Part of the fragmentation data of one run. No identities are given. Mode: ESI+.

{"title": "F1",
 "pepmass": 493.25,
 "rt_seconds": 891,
 "peaks": [[86.0970, 2], [104.1073, 47], [124.9993, 1], [168.0782, 2], [184.0731, 100], [195.0027, 36], [196.0060, 1], [258.1098, 2], [299.2575, 12], [300.2608, 3], [363.1707, 2], [476.3127, 10], [493.2501, 4]]}

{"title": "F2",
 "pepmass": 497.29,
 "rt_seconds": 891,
 "peaks": [[69.0707, 1], [81.0703, 2], [83.0861, 1], [86.0969, 3], [95.0859, 2], [97.1015, 1], [104.1073, 100], [105.1105, 7], [109.1013, 1], [121.1012, 1], [125.0000, 2], [155.0101, 2], [167.9790, 3], [184.0731, 15], [185.0767, 2], [185.9902, 1], [325.2729, 50], [326.2767, 12], [355.2836, 10], [356.2863, 3], [437.2049, 2]]}

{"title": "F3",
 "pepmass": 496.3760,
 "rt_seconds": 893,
 "peaks": [[60.0815, 1], [62.0607, 1], [69.0706, 1], [71.0862, 2], [81.0705, 2], [83.0859, 2], [86.0970, 5], [95.0860, 2], [97.1017, 2], [104.1073, 100], [105.1106, 6], [109.1014, 2], [111.1171, 1], [125.0000, 2], [155.0105, 2], [184.0732, 24], [185.0765, 3], [325.2731, 34], [355.2836, 7], [356.2863, 2], [496.3766, 14]]}

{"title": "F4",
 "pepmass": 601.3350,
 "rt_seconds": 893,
 "peaks": [[57.0706, 3], [69.0704, 1], [71.0862, 3], [81.0704, 2], [83.0861, 3], [85.1018, 2], [92.1064, 1], [95.0858, 4], [97.1014, 4], [98.9844, 5], [109.0286, 3], [109.1013, 3], [111.1169, 1], [123.1168, 3], [137.1323, 1], [155.0103, 19], [173.0214, 5], [261.0371, 4], [267.2680, 1], [285.2789, 2], [317.0632, 2], [340.2908, 1], [341.3045, 100], [342.3080, 22], [411.3086, 3]]}

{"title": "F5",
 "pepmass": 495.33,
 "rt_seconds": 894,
 "peaks": [[83.0859, 1], [86.0968, 5], [95.0858, 1], [104.1073, 100], [105.1104, 2], [124.9998, 2], [155.0100, 2], [173.0211, 1], [184.0731, 58], [185.0768, 3], [195.0023, 2], [249.2213, 1], [355.2834, 15], [435.2523, 2], [476.3112, 4], [477.3153, 2], [495.3236, 4]]}

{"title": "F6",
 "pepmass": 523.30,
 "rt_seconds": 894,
 "peaks": [[86.0970, 3], [88.0399, 3], [104.1073, 52], [106.0504, 3], [155.0100, 2], [184.0732, 100], [185.0770, 1], [265.2521, 2], [339.2888, 14], [481.2317, 3], [504.3470, 3], [506.3600, 9], [523.3021, 52]]}

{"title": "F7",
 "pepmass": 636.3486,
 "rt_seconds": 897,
 "peaks": [[89.0601, 4], [92.1059, 2], [133.0858, 2], [184.0739, 2], [203.0534, 2], [265.0079, 1], [283.0184, 100], [284.0229, 7], [311.2575, 10], [354.3349, 2], [376.3170, 11], [377.3224, 2], [419.9763, 1]]}

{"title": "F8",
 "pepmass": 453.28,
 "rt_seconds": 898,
 "peaks": [[76.0761, 1], [81.0704, 1], [83.0860, 1], [95.0857, 2], [109.1012, 1], [123.1167, 1], [155.0102, 3], [216.0623, 1], [257.2475, 2], [280.2630, 1], [282.2795, 2], [299.2572, 20], [311.2573, 25], [312.2607, 7], [313.2729, 100], [391.2241, 2]]}

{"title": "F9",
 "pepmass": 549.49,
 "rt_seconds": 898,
 "peaks": [[86.0969, 3], [104.1072, 23], [124.9998, 1], [184.0730, 100], [258.1092, 1], [365.3051, 1], [505.2304, 2], [532.3761, 6], [533.2787, 2], [549.4845, 5]]}

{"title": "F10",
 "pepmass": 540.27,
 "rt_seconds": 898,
 "peaks": [[89.0602, 2], [92.1058, 6], [104.0710, 2], [104.1073, 18], [104.8758, 2], [105.1105, 3], [133.0857, 2], [150.9597, 2], [167.9794, 42], [184.0731, 92], [185.0771, 19], [186.0772, 3], [198.9740, 9], [273.7520, 2], [479.1447, 4], [479.2134, 100], [480.2177, 24], [497.2208, 2], [540.2654, 44]]}

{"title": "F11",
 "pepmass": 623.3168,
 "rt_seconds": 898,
 "peaks": [[89.0597, 4], [104.1074, 4], [176.9926, 11], [203.0540, 7], [265.0085, 21], [283.0183, 100], [284.0224, 6], [291.0866, 5], [308.0267, 5], [341.3040, 42], [342.3062, 6], [398.2585, 5], [443.2516, 34], [444.2569, 9], [623.3184, 25]]}

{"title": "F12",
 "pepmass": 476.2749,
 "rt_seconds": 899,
 "peaks": [[57.0707, 7], [82.9780, 4], [89.0603, 9], [99.0448, 5], [107.0166, 6], [120.9663, 53], [130.1280, 5], [133.0858, 7], [164.0079, 39], [195.0027, 6], [224.7741, 4], [244.8747, 4], [299.2568, 7], [313.2734, 72], [314.2764, 17], [363.1714, 10], [401.2066, 10], [415.2224, 10], [419.2151, 65], [420.2198, 19], [432.2199, 25], [433.2304, 100], [434.2367, 17], [476.2749, 9]]}

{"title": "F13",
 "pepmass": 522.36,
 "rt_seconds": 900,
 "peaks": [[81.0702, 2], [86.0969, 3], [92.0997, 3], [104.1073, 60], [168.0783, 3], [181.7987, 2], [184.0732, 100], [185.0769, 2], [228.9050, 2], [257.2516, 2], [412.0437, 2], [504.3428, 3], [522.3524, 13]]}

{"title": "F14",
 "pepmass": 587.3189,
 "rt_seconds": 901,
 "peaks": [[69.0707, 1], [81.0705, 2], [92.0994, 2], [95.0860, 2], [97.1015, 2], [98.9844, 3], [104.1074, 6], [145.0249, 1], [155.0101, 22], [173.0222, 2], [184.0745, 2], [241.2710, 1], [327.2888, 100], [328.2924, 23], [335.0753, 2], [355.1764, 2], [489.1713, 2], [528.7499, 2], [565.5100, 2]]}

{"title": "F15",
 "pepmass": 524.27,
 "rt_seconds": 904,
 "peaks": [[86.0968, 4], [88.0397, 2], [104.1073, 41], [105.1105, 3], [120.9665, 1], [145.9973, 1], [155.0102, 1], [184.0732, 100], [185.0770, 4], [265.2527, 1], [339.2884, 13], [340.2914, 3], [383.2546, 1], [463.2205, 11], [464.2256, 2], [481.2319, 56], [482.2354, 15], [506.3577, 7], [507.3660, 2]]}

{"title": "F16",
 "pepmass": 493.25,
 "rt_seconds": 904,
 "peaks": [[86.0967, 4], [104.1073, 75], [176.9921, 2], [184.0731, 100], [195.0026, 27], [258.1089, 2], [299.2575, 9], [300.2610, 2], [311.2566, 2], [363.1710, 2], [377.1548, 2], [476.3122, 14], [493.2507, 6]]}

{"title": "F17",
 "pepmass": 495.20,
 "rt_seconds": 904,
 "peaks": [[69.0706, 2], [81.0703, 2], [83.0861, 4], [86.0969, 4], [95.0859, 3], [97.1015, 3], [98.9846, 2], [104.1073, 100], [105.1106, 2], [109.1016, 3], [111.1171, 3], [123.1169, 3], [125.0002, 1], [125.1324, 2], [137.1324, 3], [155.0102, 11], [173.0210, 4], [184.0731, 53], [185.0766, 4], [195.0030, 2], [221.2257, 4], [231.2104, 2], [249.2217, 3], [253.2519, 6], [355.2834, 40], [435.2495, 8], [476.3105, 4], [477.3171, 2], [495.1985, 14]]}

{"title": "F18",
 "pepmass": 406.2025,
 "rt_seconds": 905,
 "peaks": [[92.1071, 1], [94.0657, 2], [119.0609, 2], [195.0924, 5], [208.8277, 1], [212.1179, 100], [213.1211, 17], [313.1453, 7], [406.2024, 24]]}

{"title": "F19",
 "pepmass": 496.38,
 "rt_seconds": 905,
 "peaks": [[69.0705, 2], [81.0705, 4], [83.0860, 4], [86.0969, 4], [95.0861, 5], [97.1016, 5], [98.9846, 2], [104.1073, 100], [105.1105, 6], [109.1015, 5], [111.1173, 3], [121.1009, 1], [123.1170, 3], [125.1329, 2], [137.1322, 2], [151.1485, 2], [155.0100, 12], [173.0207, 5], [184.0732, 21], [185.0765, 3], [221.2266, 2], [231.2103, 2], [249.2211, 4], [253.2527, 6], [325.2730, 48], [355.2837, 35], [356.2865, 10], [403.2256, 2], [435.2495, 7], [496.3772, 28]]}

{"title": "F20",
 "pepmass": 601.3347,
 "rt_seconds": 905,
 "peaks": [[57.0706, 2], [71.0863, 3], [81.0702, 3], [83.0858, 3], [85.1017, 3], [95.0860, 4], [97.1014, 3], [98.9846, 7], [104.1072, 2], [109.0285, 3], [109.1014, 4], [111.1171, 2], [123.1171, 2], [137.1324, 2], [155.0102, 19], [173.0207, 5], [261.0368, 3], [267.2678, 1], [317.0617, 2], [335.0720, 2], [341.3044, 100], [342.3079, 23], [411.3090, 5], [429.3224, 2]]}

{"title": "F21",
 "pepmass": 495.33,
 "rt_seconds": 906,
 "peaks": [[81.0703, 3], [83.0860, 2], [86.0969, 4], [95.0862, 3], [97.1015, 3], [98.9847, 1], [104.1073, 100], [105.1104, 2], [109.1014, 3], [111.1169, 2], [123.1169, 2], [124.9998, 2], [125.1326, 2], [151.1484, 1], [155.0102, 8], [173.0207, 3], [184.0731, 52], [185.0766, 3], [195.0032, 2], [221.2263, 3], [249.2209, 3], [253.2525, 4], [355.2835, 29], [403.2247, 1], [435.2502, 5], [476.3116, 5], [477.3169, 2], [495.3255, 4]]}

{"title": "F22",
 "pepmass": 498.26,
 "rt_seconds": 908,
 "peaks": [[69.0707, 1], [81.0705, 5], [83.0859, 4], [85.0288, 1], [86.0968, 3], [95.0857, 5], [97.1014, 4], [104.0710, 2], [104.1072, 63], [105.1105, 14], [109.1013, 3], [111.1168, 2], [121.1015, 2], [123.1169, 1], [135.1162, 2], [137.1318, 1], [155.0105, 5], [167.9794, 22], [184.0726, 10], [185.0763, 3], [185.0980, 1], [185.9893, 2], [230.0953, 2], [251.2351, 3], [257.1172, 8], [259.1631, 3], [325.2729, 100], [326.2760, 33], [327.2791, 4], [355.2840, 1], [356.2869, 11], [437.2028, 73], [438.2068, 18], [455.2112, 2], [461.2650, 1], [498.2556, 61]]}

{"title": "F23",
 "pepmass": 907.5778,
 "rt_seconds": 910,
 "peaks": [[155.0104, 2], [216.0622, 2], [282.2798, 5], [313.2731, 100], [314.2765, 17], [393.2389, 10], [436.2812, 13], [437.2842, 2], [454.2908, 10], [455.2967, 1]]}

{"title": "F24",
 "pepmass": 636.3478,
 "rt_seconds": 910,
 "peaks": [[73.0290, 2], [89.0602, 6], [104.1080, 1], [133.0857, 3], [184.0725, 5], [203.0527, 1], [218.9056, 1], [283.0184, 100], [284.0217, 7], [311.2571, 13], [354.3367, 4], [376.3178, 12], [494.3987, 2], [629.7300, 1], [636.3554, 1]]}

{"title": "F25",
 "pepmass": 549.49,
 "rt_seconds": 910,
 "peaks": [[86.0970, 3], [95.0859, 1], [104.1073, 27], [124.9996, 1], [184.0731, 100], [271.9823, 1], [365.3058, 1], [532.3755, 8], [533.2795, 1], [549.4868, 4]]}

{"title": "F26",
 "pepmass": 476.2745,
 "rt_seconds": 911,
 "peaks": [[120.9661, 6], [145.9974, 3], [164.0083, 3], [176.9925, 1], [195.0024, 3], [313.2731, 12], [314.2766, 3], [353.2652, 1], [415.2213, 19], [416.2245, 4], [433.2318, 100], [434.2352, 24], [476.2743, 8]]}

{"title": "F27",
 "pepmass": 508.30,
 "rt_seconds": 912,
 "peaks": [[83.0862, 2], [86.0968, 4], [91.0546, 3], [95.0859, 4], [96.9955, 7], [97.1016, 3], [104.1073, 86], [105.1107, 8], [121.1010, 2], [125.9523, 2], [133.0648, 4], [135.1166, 4], [149.1321, 2], [155.0101, 4], [168.0783, 16], [173.0211, 4], [184.0731, 100], [185.0761, 11], [195.0024, 21], [213.9563, 21], [233.2260, 9], [243.2106, 12], [261.2213, 25], [262.2246, 4], [269.9819, 37], [270.9850, 2], [275.2365, 4], [313.2734, 5], [335.2572, 10], [367.2821, 3], [395.2189, 3], [415.2205, 3], [425.4304, 2], [429.3173, 13], [448.2433, 4]]}

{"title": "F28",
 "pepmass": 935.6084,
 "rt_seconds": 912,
 "peaks": [[73.9094, 4], [86.0968, 4], [104.1073, 94], [154.8762, 4], [184.0732, 100], [264.1323, 4], [313.2728, 7], [464.3126, 19], [482.3232, 88], [483.3248, 18]]}

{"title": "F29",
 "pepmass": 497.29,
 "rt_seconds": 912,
 "peaks": [[81.0705, 2], [83.0863, 1], [86.0968, 3], [95.0859, 2], [97.1016, 2], [98.9845, 1], [104.1073, 100], [105.1105, 8], [124.9998, 1], [155.0101, 3], [167.9794, 10], [173.0214, 1], [184.0731, 19], [185.0761, 2], [251.2370, 1], [325.2730, 45], [326.2766, 11], [355.2834, 6], [356.2869, 2], [435.2489, 1], [437.2032, 41]]}

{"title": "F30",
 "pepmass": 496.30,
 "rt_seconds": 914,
 "peaks": [[81.0704, 2], [83.0860, 1], [86.0969, 3], [95.0858, 2], [97.1015, 1], [104.1073, 100], [105.1105, 6], [109.1014, 1], [124.9999, 2], [155.0103, 3], [173.0210, 1], [184.0731, 24], [185.0771, 3], [325.2730, 41], [355.2831, 6], [356.2866, 2], [435.2492, 1]]}

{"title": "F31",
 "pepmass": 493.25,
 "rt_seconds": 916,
 "peaks": [[86.0970, 3], [95.0861, 1], [104.1073, 64], [133.0653, 2], [168.0780, 1], [176.9930, 4], [184.0732, 100], [195.0027, 52], [196.0075, 1], [269.0381, 1], [299.2574, 18], [300.2623, 4], [339.2910, 1], [363.1721, 4], [401.2069, 1], [419.2346, 3], [449.2054, 1], [475.2418, 1], [476.3117, 12], [493.2524, 13]]}

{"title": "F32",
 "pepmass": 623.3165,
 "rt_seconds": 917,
 "peaks": [[52.9272, 4], [63.9793, 4], [134.1534, 6], [156.8235, 6], [176.9920, 24], [184.0743, 9], [203.0532, 6], [265.0078, 25], [283.0191, 100], [341.3033, 39], [342.3056, 5], [437.2034, 8], [443.2536, 28], [498.2592, 11], [538.4686, 6], [623.3155, 28]]}

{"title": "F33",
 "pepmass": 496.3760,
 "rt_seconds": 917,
 "peaks": [[57.0706, 1], [60.0815, 2], [62.0608, 2], [69.0706, 2], [71.0862, 2], [81.0703, 2], [83.0861, 2], [86.0969, 4], [95.0860, 2], [97.1015, 2], [104.1073, 100], [105.1106, 6], [109.1014, 2], [123.1170, 1], [125.0003, 2], [135.1171, 1], [149.1327, 1], [155.0100, 3], [184.0732, 29], [185.0769, 2], [251.2365, 1], [325.2731, 34], [355.2831, 3], [496.3751, 15]]}

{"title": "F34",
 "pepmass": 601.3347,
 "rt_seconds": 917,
 "peaks": [[57.0707, 4], [71.0862, 3], [81.0340, 1], [81.0703, 3], [83.0861, 2], [85.1017, 3], [89.0600, 1], [95.0860, 4], [97.1015, 3], [98.9845, 7], [109.0287, 4], [109.1015, 3], [111.1171, 2], [123.1169, 3], [155.0102, 18], [173.0206, 6], [261.0372, 4], [335.0732, 1], [340.2924, 1], [341.3046, 100], [342.3079, 22], [411.3089, 4]]}

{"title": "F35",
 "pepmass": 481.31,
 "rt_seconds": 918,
 "peaks": [[86.0970, 4], [104.1073, 78], [184.0731, 100], [258.1096, 2], [299.2587, 2], [325.2728, 12], [326.2762, 3], [464.3125, 18]]}

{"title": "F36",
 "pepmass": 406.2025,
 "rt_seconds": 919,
 "peaks": [[73.0290, 2], [89.0599, 1], [94.0657, 1], [119.0605, 2], [195.0916, 5], [212.1180, 100], [213.1211, 15], [313.1438, 8], [314.1485, 2], [406.2011, 25]]}

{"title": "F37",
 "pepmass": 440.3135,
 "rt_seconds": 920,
 "peaks": [[58.0659, 100], [59.0694, 2], [69.0454, 22], [69.0706, 1], [71.0862, 2], [80.9485, 1], [95.0862, 1], [109.1014, 1], [155.0108, 3], [268.2643, 6], [299.2580, 15], [300.2615, 5], [383.3077, 26], [384.3111, 12], [385.3065, 12], [421.3593, 16], [422.3642, 6]]}

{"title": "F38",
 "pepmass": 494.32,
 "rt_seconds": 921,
 "peaks": [[86.0969, 3], [95.0860, 1], [104.1073, 58], [105.1107, 2], [168.0779, 4], [176.9924, 4], [184.0731, 100], [185.0762, 4], [195.0027, 43], [196.0060, 2], [197.0065, 1], [299.2578, 15], [300.2609, 4], [311.2592, 1], [475.2422, 1], [476.3110, 9], [477.3130, 3], [477.4209, 1], [494.3217, 21]]}

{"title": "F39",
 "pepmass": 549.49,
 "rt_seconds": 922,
 "peaks": [[81.0704, 1], [86.0969, 4], [95.0858, 2], [104.1073, 33], [124.9998, 1], [184.0732, 100], [258.1100, 1], [365.3036, 2], [532.3755, 6], [533.2806, 1], [549.4884, 4]]}

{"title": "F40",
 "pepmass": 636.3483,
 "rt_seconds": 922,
 "peaks": [[89.0601, 4], [133.0859, 1], [176.9919, 2], [184.0731, 4], [203.0515, 1], [265.0084, 2], [283.0185, 100], [284.0228, 5], [311.2578, 12], [354.3376, 2], [376.3165, 12], [377.3226, 2], [387.6987, 1], [483.3300, 2], [494.3914, 2], [636.3508, 1]]}

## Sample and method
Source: Theonella swinhoei
MS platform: Q Exactive
Preparation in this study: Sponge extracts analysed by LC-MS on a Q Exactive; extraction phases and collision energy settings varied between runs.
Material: sponge tissue
Study: Theonella swinhoei (white chemotype)
